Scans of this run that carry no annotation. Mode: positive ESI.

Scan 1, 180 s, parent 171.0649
97.991:47 115.053:133 132.001:66 135.045:51 138.049:73 142.065:63 143.068:64 147.055:45 150.074:44 159.061:49 161.000:52 167.060:55 168.071:87 169.076:999

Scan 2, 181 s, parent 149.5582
103.056:100 105.069:112 107.089:123 111.033:95 120.079:250 128.025:120 129.030:115 130.066:122 131.000:98 133.006:95 134.094:615 135.104:999 136.107:389 146.998:117

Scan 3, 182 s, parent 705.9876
345.173:163 398.174:127 434.049:127 470.975:98 525.934:107 557.394:105 596.520:153 611.718:119 621.091:100 644.008:999 645.016:394 685.964:117 689.993:123 705.988:181

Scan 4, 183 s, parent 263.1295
114.055:170 120.080:259 134.029:122 136.077:223 170.069:193 170.103:142 181.069:188 189.014:132 195.925:172 196.919:126 220.993:122 233.127:229 236.100:182 261.122:999

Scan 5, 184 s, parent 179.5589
128.018:151 129.044:140 132.007:179 132.023:151 137.044:144 139.054:144 150.039:303 159.041:151 160.017:177 161.036:157 168.047:999 169.052:155 176.048:190 177.053:562

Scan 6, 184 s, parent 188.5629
107.062:199 117.061:205 118.035:151 119.039:288 128.041:227 137.052:188 145.931:142 150.036:199 159.044:378 160.952:131 168.049:999 175.115:131 177.055:752 178.059:208

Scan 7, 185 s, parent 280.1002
145.045:149 170.070:187 175.038:134 177.052:138 188.099:160 188.990:162 189.018:187 196.064:130 207.033:141 237.103:281 261.125:179 265.096:388 266.099:194 280.096:999

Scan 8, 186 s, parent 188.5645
97.994:95 110.037:94 128.041:126 128.961:91 137.047:126 138.021:155 143.071:166 145.930:122 146.063:101 159.013:119 159.044:321 166.085:113 168.049:999 177.053:518

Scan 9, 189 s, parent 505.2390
211.143:116 249.093:184 267.102:119 285.112:302 295.096:473 296.096:65 303.122:258 304.131:108 313.107:999 314.109:122 331.117:850 332.120:153 333.123:72 505.233:321

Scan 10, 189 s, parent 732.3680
285.078:157 312.084:526 329.080:230 330.096:971 331.100:239 348.106:960 349.111:225 493.202:220 521.203:574 522.219:999 523.214:278 540.232:961 541.236:287 542.240:171

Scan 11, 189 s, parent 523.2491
249.090:301 267.102:506 285.083:411 285.111:523 295.097:286 311.070:368 313.107:999 329.079:519 330.089:323 331.118:779 493.210:504 505.230:571 521.198:355 523.246:629

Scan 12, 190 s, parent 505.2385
182.025:76 249.089:173 267.103:119 285.109:180 295.096:124 295.197:81 303.124:162 304.122:96 313.105:999 314.114:70 316.131:87 331.118:396 332.125:107 505.235:220

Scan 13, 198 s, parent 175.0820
110.977:475 121.062:551 126.975:551 142.067:482 143.056:785 152.066:917 154.974:482 161.071:999 163.018:475 165.137:703 166.024:517 170.076:489 171.037:482 172.104:475

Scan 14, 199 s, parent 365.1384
123.120:134 134.941:131 167.082:140 196.979:200 211.148:122 258.080:134 268.099:152 296.962:127 300.098:145 324.096:124 325.901:173 339.014:145 342.239:161 365.136:999

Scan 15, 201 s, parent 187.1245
102.044:245 125.048:457 128.991:163 134.055:426 136.005:250 143.059:616 152.066:999 155.064:236 161.070:848 164.075:217 165.137:464 172.024:169 173.080:482 182.046:195

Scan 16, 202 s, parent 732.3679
311.068:275 312.086:298 329.079:395 330.096:659 331.098:152 348.106:999 493.208:255 520.207:144 521.203:617 522.218:578 523.215:260 524.209:110 540.231:722 541.233:163

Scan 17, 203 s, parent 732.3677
267.079:148 311.071:153 312.086:457 329.079:302 330.096:769 331.099:149 348.107:999 349.108:163 493.211:188 521.203:522 522.220:870 523.203:189 540.232:880 541.231:222

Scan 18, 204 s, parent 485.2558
162.028:160 211.145:164 233.130:129 265.129:143 278.246:148 291.127:169 293.121:272 352.162:181 372.163:160 446.247:169 465.248:189 466.242:158 483.254:752 485.250:999

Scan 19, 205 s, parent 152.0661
95.063:60 105.071:108 106.004:62 114.987:81 119.076:61 120.076:61 122.104:57 132.007:60 134.096:318 135.103:543 136.105:115 137.108:66 150.015:46 150.126:999

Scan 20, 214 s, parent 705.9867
390.861:108 438.030:117 473.907:101 518.008:103 519.029:146 528.035:108 582.020:122 602.028:130 622.028:223 629.995:100 644.010:999 645.011:324 645.990:108 705.981:276

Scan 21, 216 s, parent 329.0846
169.003:185 177.024:151 211.140:117 232.933:124 243.114:115 265.927:125 267.107:291 270.094:118 283.076:736 284.077:256 301.085:999 302.091:259 319.095:973 327.233:124

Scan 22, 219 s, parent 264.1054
105.072:277 137.080:250 146.100:340 174.988:259 175.083:250 176.987:250 202.973:281 222.020:331 224.980:304 225.070:272 239.048:259 241.110:272 250.124:263 264.102:999

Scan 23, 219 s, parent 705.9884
180.991:113 272.993:113 329.948:125 342.081:111 396.952:119 407.031:102 435.979:115 523.969:146 582.020:176 611.501:109 644.009:999 645.015:169 645.995:111 685.972:140

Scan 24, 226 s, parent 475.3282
104.062:86 168.983:89 207.029:115 233.031:85 267.110:244 270.968:91 283.079:189 283.195:84 319.092:159 343.149:84 433.140:231 452.553:143 453.053:114 475.323:999

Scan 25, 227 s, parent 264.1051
120.080:49 136.005:38 138.059:24 153.066:31 154.071:25 160.051:47 172.110:34 177.023:34 190.056:35 199.063:83 199.125:26 217.133:29 245.129:94 264.102:999

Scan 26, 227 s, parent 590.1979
218.052:290 283.074:323 299.047:999 301.083:374 317.056:915 318.060:245 319.094:323 321.076:263 345.053:899 346.068:288 347.058:358 364.078:674 365.085:230 543.168:352

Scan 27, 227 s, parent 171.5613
123.033:111 126.022:109 128.048:142 131.053:163 132.008:120 137.051:119 138.056:169 142.042:217 146.054:128 151.046:670 159.034:198 160.050:999 161.048:222 169.057:847

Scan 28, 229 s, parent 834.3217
283.074:232 299.044:159 301.086:263 317.056:311 319.098:233 344.058:96 345.052:360 346.068:741 347.070:173 364.081:999 543.170:170 590.190:993 591.194:446 592.193:104

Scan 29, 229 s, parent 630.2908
245.127:72 264.102:999 265.106:69 266.094:37 283.072:37 329.079:38 345.044:34 386.162:549 386.664:268 387.163:69 389.168:46 389.673:44 403.088:49 508.225:45

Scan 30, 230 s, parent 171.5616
94.068:108 128.988:100 129.051:99 132.002:356 138.059:202 142.041:237 150.026:117 150.982:106 151.046:261 160.051:999 160.130:108 162.045:112 167.048:117 169.056:718

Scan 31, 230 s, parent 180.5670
103.053:132 104.060:120 133.010:124 138.057:232 141.958:158 151.046:312 154.010:124 154.067:125 158.056:122 160.051:999 160.990:165 162.052:156 169.056:599 172.063:127

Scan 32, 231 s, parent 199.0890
118.061:57 124.112:56 127.056:59 129.058:59 130.065:81 131.054:77 135.114:59 148.025:59 154.066:66 158.973:95 182.096:61 197.104:96 197.131:207 199.086:999

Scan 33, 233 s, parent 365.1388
105.072:104 147.066:122 174.991:143 177.955:119 219.106:109 248.958:124 317.080:148 319.082:117 327.239:111 337.090:109 352.970:111 359.255:111 359.974:124 365.135:999

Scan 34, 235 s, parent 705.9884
144.041:118 293.996:168 365.131:140 404.374:151 407.260:127 455.992:131 459.420:118 460.534:125 483.675:142 542.442:120 599.947:116 622.007:122 644.005:999 657.983:118

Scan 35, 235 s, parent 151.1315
94.062:58 105.069:210 106.071:80 110.010:73 110.058:72 116.933:60 118.061:65 120.082:64 128.015:61 134.097:558 135.103:999 136.111:72 144.041:62 151.130:246

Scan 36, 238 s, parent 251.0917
123.078:539 128.983:504 144.043:557 158.929:522 163.971:477 166.966:477 170.020:583 173.053:513 189.025:575 189.992:548 207.031:999 217.057:548 219.115:592 249.113:699

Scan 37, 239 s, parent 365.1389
123.118:846 165.071:888 183.111:888 195.068:846 205.876:749 205.999:749 239.044:943 243.055:999 252.936:972 258.184:888 301.140:943 323.190:888 347.157:888 353.950:805

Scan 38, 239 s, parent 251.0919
93.067:396 131.007:357 144.045:999 147.979:448 178.040:441 193.016:363 193.046:396 197.133:363 207.032:584 208.035:461 212.948:415 230.108:422 231.060:363 232.087:363

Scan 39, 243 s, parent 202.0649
110.056:184 118.063:258 122.948:167 128.047:167 130.064:645 137.095:172 141.030:182 158.084:292 158.968:177 160.948:218 167.986:177 180.059:999 189.065:361 191.064:412

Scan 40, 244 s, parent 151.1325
105.068:194 115.960:95 118.061:82 119.071:166 121.082:96 129.022:118 130.018:109 132.002:157 134.096:513 135.103:999 136.107:171 137.104:99 139.031:92 151.130:648

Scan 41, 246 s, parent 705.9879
286.983:110 366.136:107 392.130:101 396.917:193 409.420:146 483.461:123 537.997:125 555.977:166 621.359:123 622.037:141 644.007:999 645.021:253 646.014:107 662.033:132

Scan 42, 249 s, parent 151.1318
103.056:49 105.068:57 107.052:50 110.975:60 115.049:63 116.933:69 120.079:68 122.096:55 128.983:56 132.005:88 134.095:347 135.103:999 136.108:193 151.131:256

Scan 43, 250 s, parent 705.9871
337.145:80 439.469:88 444.880:83 467.909:85 481.485:101 602.020:222 640.988:103 644.007:999 645.008:183 646.021:80 659.526:101 677.966:92 686.996:80 705.982:203

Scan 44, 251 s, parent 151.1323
94.041:93 105.070:154 107.070:83 108.078:85 120.082:204 121.990:79 125.051:94 132.003:125 132.039:80 134.097:387 134.944:83 135.104:999 136.108:444 151.130:718

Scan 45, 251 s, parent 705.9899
184.067:83 344.951:101 480.943:95 490.853:82 527.149:75 528.864:105 530.384:83 542.984:80 560.005:98 582.479:75 644.008:999 645.008:162 646.025:89 705.979:160

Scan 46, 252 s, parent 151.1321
88.011:40 92.944:36 103.052:38 105.071:41 120.082:66 121.084:73 130.066:37 132.006:93 134.095:288 135.103:999 136.107:35 141.044:38 149.124:38 151.131:103

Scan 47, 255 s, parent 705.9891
232.976:121 292.977:162 365.139:145 441.047:119 459.185:125 474.436:125 510.904:119 522.003:123 594.447:138 622.025:130 624.593:162 644.008:999 645.019:190 645.996:123

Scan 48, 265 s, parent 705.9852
305.991:103 366.399:115 404.030:106 448.097:103 512.241:112 545.059:90 560.985:105 584.946:119 602.031:119 610.956:90 639.341:99 644.007:999 645.014:200 705.978:177

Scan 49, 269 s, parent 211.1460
119.052:81 122.061:105 122.946:97 138.124:79 143.998:79 157.105:84 165.081:99 166.979:92 183.148:86 188.987:89 197.130:86 207.025:89 209.068:89 211.144:999

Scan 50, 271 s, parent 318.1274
130.065:120 154.977:155 171.098:242 174.097:141 178.013:139 181.071:148 182.086:229 183.086:126 189.020:144 191.058:135 197.102:139 238.083:126 316.162:194 318.124:999

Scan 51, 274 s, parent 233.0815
105.072:124 116.057:113 118.067:108 130.064:215 132.075:121 158.009:113 160.912:124 177.006:154 189.047:119 207.031:301 212.891:136 225.038:117 231.111:117 233.078:999

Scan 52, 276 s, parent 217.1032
99.082:490 105.037:481 129.074:427 129.952:545 130.064:481 153.060:454 164.053:626 172.972:599 174.053:454 174.080:999 174.990:608 177.006:500 193.016:608 202.072:526

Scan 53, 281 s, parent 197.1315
105.945:99 112.992:102 124.107:102 135.126:118 141.139:118 145.069:138 151.964:112 153.063:146 154.071:104 171.083:114 173.012:114 193.020:138 195.098:106 197.129:999

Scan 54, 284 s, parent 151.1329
91.051:35 93.065:35 105.072:66 106.066:40 107.073:60 118.007:44 120.082:172 123.083:38 134.097:238 134.124:56 135.104:999 136.107:72 149.122:36 151.130:311

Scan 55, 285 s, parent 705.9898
274.953:157 302.870:117 320.203:163 413.246:127 471.939:125 574.600:119 602.025:146 622.009:127 644.007:999 645.010:159 645.999:163 688.025:125 704.329:117 705.986:251

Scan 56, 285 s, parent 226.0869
95.995:363 101.949:448 103.050:381 114.088:605 119.961:363 146.964:381 154.157:345 169.069:400 182.053:436 182.152:999 186.958:375 199.180:908 203.987:454 204.963:448

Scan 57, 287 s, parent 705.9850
339.007:110 355.964:96 399.952:93 405.499:128 420.385:114 453.438:86 469.965:120 471.964:88 500.063:128 573.966:93 644.010:999 645.015:195 704.371:93 705.975:235

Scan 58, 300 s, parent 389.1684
131.007:709 182.075:649 211.152:739 243.012:709 286.025:679 313.060:719 337.979:649 349.044:889 350.954:629 351.000:689 351.819:799 369.023:719 369.992:639 389.170:999

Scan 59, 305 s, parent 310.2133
131.094:63 165.079:68 167.119:63 180.106:69 189.025:111 193.099:60 212.026:68 220.100:59 231.114:59 250.177:999 251.183:167 277.175:74 308.262:59 310.213:120

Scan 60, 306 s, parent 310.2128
109.100:103 123.050:85 135.080:103 172.073:100 173.958:110 181.026:97 193.127:89 193.994:87 250.177:999 251.181:281 253.903:89 263.014:94 289.117:130 310.210:121

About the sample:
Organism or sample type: Fusobacterium periodonticum
Instrument: maXis
Preparation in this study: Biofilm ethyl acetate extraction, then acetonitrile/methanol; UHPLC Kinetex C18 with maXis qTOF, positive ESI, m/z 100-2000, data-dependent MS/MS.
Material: biofilm extract
Dataset: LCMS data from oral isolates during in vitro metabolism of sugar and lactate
